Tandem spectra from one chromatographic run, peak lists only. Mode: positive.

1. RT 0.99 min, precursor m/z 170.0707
86.9628 | 5;
90.0591 | 9;
108.0781 | 8;
110.0594 | 7;
113.0368 | 6;
126.0428 | 7;
135.0458 | 6;
143.9928 | 6;
145.0129 | 6;
148.0559 | 14;
152.0953 | 11;
153.0938 | 8;
170.0712 | 100

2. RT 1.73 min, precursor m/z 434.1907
81.9598 | 12;
112.0721 | 9;
127.0387 | 10;
127.0856 | 9;
140.1220 | 7;
169.0961 | 13;
185.1506 | 13;
201.0698 | 5;
207.0577 | 7;
260.8920 | 6;
272.1450 | 18;
273.1354 | 11;
283.1055 | 6;
287.8533 | 5;
323.1510 | 8;
331.2153 | 10;
337.2121 | 7;
358.8794 | 10;
368.8272 | 6;
371.0176 | 9;
375.1455 | 7;
392.1735 | 6;
406.1994 | 11;
416.9445 | 5;
434.1863 | 100

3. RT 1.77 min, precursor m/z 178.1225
84.9585 | 16;
91.0559 | 10;
97.9701 | 6;
119.0480 | 16;
123.0423 | 11;
151.0199 | 6;
158.9811 | 5;
159.0073 | 8;
166.9629 | 6;
178.1240 | 100

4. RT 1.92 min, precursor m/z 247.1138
148.0604 | 6;
167.0421 | 10;
186.9265 | 8;
188.9428 | 11;
194.9746 | 7;
196.9299 | 5;
221.9626 | 7;
226.9732 | 8;
245.0306 | 5;
245.0676 | 10;
247.1143 | 100

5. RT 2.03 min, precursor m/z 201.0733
86.0990 | 11;
97.9955 | 10;
132.9597 | 9;
158.9653 | 11;
161.1054 | 11;
171.1045 | 8;
182.9609 | 6;
201.0722 | 100

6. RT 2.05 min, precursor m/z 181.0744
84.9609 | 5;
97.9668 | 5;
129.9779 | 7;
130.0475 | 9;
138.0655 | 18;
141.9582 | 12;
152.9530 | 5;
155.9971 | 5;
159.9651 | 8;
161.0580 | 6;
181.0707 | 100

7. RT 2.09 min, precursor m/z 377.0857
110.0744 | 13;
142.0206 | 5;
149.9443 | 6;
151.0371 | 7;
151.0952 | 10;
153.0188 | 7;
156.9750 | 6;
157.0993 | 6;
171.0628 | 9;
173.0943 | 8;
227.2008 | 11;
228.1033 | 5;
232.0713 | 5;
232.9591 | 8;
233.1370 | 7;
267.9655 | 6;
283.1172 | 6;
315.0544 | 6;
331.0239 | 8;
337.0942 | 7;
337.3326 | 5;
355.1126 | 5;
359.1246 | 6;
361.0511 | 5;
375.0744 | 5;
375.1851 | 5;
377.0828 | 100

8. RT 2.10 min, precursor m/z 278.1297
215.0554 | 4;
238.2430 | 4;
259.1146 | 100;
260.1173 | 15;
278.1315 | 35

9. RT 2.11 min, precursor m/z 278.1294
259.1149 | 100;
260.1178 | 14;
261.1182 | 5;
278.1304 | 33

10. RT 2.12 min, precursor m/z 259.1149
86.0944 | 79;
129.0507 | 75;
149.0114 | 79;
154.9525 | 75;
181.9864 | 57;
184.9879 | 64;
214.8319 | 100;
230.0668 | 75;
234.9705 | 71;
243.0761 | 75;
252.9437 | 57

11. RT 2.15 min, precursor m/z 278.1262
118.0894 | 5;
136.0671 | 5;
165.0525 | 5;
185.9293 | 5;
223.1267 | 8;
231.9347 | 4;
259.1154 | 100;
260.1195 | 21;
269.0743 | 5

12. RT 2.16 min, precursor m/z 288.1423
89.0609 | 44;
103.0359 | 20;
123.1156 | 13;
124.9622 | 34;
131.0726 | 22;
141.0216 | 19;
151.1104 | 21;
152.0636 | 24;
159.0856 | 16;
168.1350 | 16;
181.0152 | 21;
187.0038 | 23;
187.0596 | 83;
201.0730 | 19;
204.0077 | 24;
205.9895 | 13;
217.0491 | 12;
221.0194 | 17;
227.2810 | 17;
231.0842 | 32;
241.0246 | 16;
243.1136 | 13;
259.0821 | 12;
269.1300 | 23;
270.1873 | 23;
272.1130 | 27;
288.1411 | 100

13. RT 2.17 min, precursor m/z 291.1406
81.0712 | 3;
97.0702 | 5;
144.0187 | 2;
149.0100 | 3;
183.1723 | 3;
187.0708 | 3;
190.0984 | 4;
199.0892 | 2;
217.0773 | 4;
227.1958 | 2;
228.1986 | 3;
232.0860 | 3;
239.0486 | 5;
247.1258 | 3;
260.0638 | 4;
272.1307 | 3;
273.0887 | 6;
274.1228 | 2;
274.9482 | 2;
289.0954 | 3;
291.1410 | 100

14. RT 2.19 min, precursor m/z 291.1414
110.0700 | 4;
125.0230 | 7;
130.0678 | 5;
141.0043 | 5;
148.0637 | 6;
151.1249 | 4;
177.0637 | 5;
179.9011 | 5;
187.0707 | 4;
189.1220 | 4;
200.9761 | 4;
208.9698 | 6;
213.0718 | 4;
232.9656 | 4;
271.1551 | 6;
289.0871 | 51;
291.1435 | 100

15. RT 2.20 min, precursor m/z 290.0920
151.0783 | 58;
161.0620 | 48;
165.0875 | 54;
170.9652 | 75;
171.0341 | 50;
171.0808 | 58;
178.0839 | 56;
181.1004 | 42;
203.0219 | 52;
211.1196 | 100;
231.0575 | 46;
231.0769 | 71;
231.1076 | 77;
245.0583 | 88;
246.0456 | 33;
262.0432 | 85;
286.8007 | 42;
288.0354 | 40

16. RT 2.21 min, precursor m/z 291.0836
77.0382 | 5;
105.0453 | 6;
123.0846 | 6;
126.0922 | 4;
130.0523 | 9;
151.0755 | 5;
162.0939 | 4;
163.0895 | 6;
168.0912 | 5;
187.0426 | 5;
187.0585 | 7;
204.0981 | 5;
223.8716 | 6;
228.9317 | 6;
229.1054 | 7;
239.0225 | 5;
245.0596 | 5;
265.0602 | 5;
266.9170 | 5;
267.0237 | 4;
272.0028 | 4;
273.0925 | 5;
289.0480 | 7;
289.0908 | 100;
289.1767 | 5

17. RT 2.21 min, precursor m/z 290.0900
84.9600 | 15;
122.1006 | 11;
132.1028 | 13;
134.0570 | 13;
146.0668 | 14;
154.0604 | 19;
172.1216 | 25;
180.9053 | 17;
186.0838 | 10;
193.0593 | 12;
220.9325 | 15;
231.0691 | 17;
233.9499 | 20;
236.0336 | 10;
239.0253 | 14;
239.1365 | 12;
249.0340 | 13;
278.0969 | 13;
286.9069 | 13;
287.2116 | 21;
290.0924 | 100

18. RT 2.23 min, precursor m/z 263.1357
261.1303 | 100;
263.1358 | 31

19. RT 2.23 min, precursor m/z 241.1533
89.0591 | 100;
90.0637 | 42;
107.0650 | 4;
133.0867 | 47;
134.0897 | 65;
135.0917 | 4;
151.0969 | 5;
178.1146 | 13;
239.1515 | 13;
241.1557 | 20

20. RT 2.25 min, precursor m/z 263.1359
261.1303 | 100;
263.1362 | 40

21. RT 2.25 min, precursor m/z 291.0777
174.0009 | 7;
231.0829 | 5;
289.0891 | 100

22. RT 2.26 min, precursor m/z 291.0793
231.0837 | 9;
289.0887 | 100

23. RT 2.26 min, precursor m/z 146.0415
113.0350 | 14;
115.0081 | 8;
117.0394 | 8;
126.0411 | 20;
132.9834 | 7;
133.0138 | 6;
133.0328 | 29;
133.9664 | 7;
142.0375 | 8;
146.0421 | 100

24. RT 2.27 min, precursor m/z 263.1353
261.1305 | 100;
263.1352 | 46

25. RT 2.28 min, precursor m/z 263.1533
87.0445 | 86;
88.0482 | 8;
97.0670 | 7;
109.9409 | 5;
131.0672 | 10;
160.0562 | 7;
166.9770 | 5;
175.0961 | 7;
215.1288 | 10;
229.1343 | 7;
261.1304 | 100

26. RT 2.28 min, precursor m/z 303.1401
103.0485 | 7;
109.1039 | 11;
117.0722 | 6;
123.0472 | 9;
138.8634 | 12;
153.0533 | 6;
157.0682 | 10;
218.9954 | 5;
219.0766 | 6;
242.9720 | 9;
244.9809 | 8;
245.8988 | 8;
283.0364 | 11;
284.1793 | 5;
286.1803 | 7;
294.0164 | 8;
301.1325 | 6;
303.1412 | 100

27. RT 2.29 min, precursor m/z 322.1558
303.1409 | 100;
304.1435 | 14;
322.1554 | 34

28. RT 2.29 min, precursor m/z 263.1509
87.0440 | 100;
89.0616 | 10;
110.0620 | 4;
115.0743 | 5;
131.0737 | 8;
243.9664 | 5;
261.1286 | 37

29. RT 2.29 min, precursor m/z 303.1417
102.0910 | 3;
137.1302 | 3;
187.0601 | 3;
273.1253 | 3;
286.1005 | 3;
287.0916 | 2;
287.1216 | 2;
298.0101 | 3;
301.1284 | 3;
303.1420 | 100

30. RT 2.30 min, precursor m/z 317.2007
87.0444 | 100;
89.0600 | 4;
131.0688 | 12;
157.0868 | 7;
175.0945 | 56;
219.1238 | 8;
263.1492 | 70;
264.1538 | 8;
281.1621 | 8

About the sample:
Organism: Homo sapiens
Instrument: maXis impact HD
Run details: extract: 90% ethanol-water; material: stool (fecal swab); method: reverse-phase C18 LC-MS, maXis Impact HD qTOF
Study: American Gut Phase 1 - Metabolomics
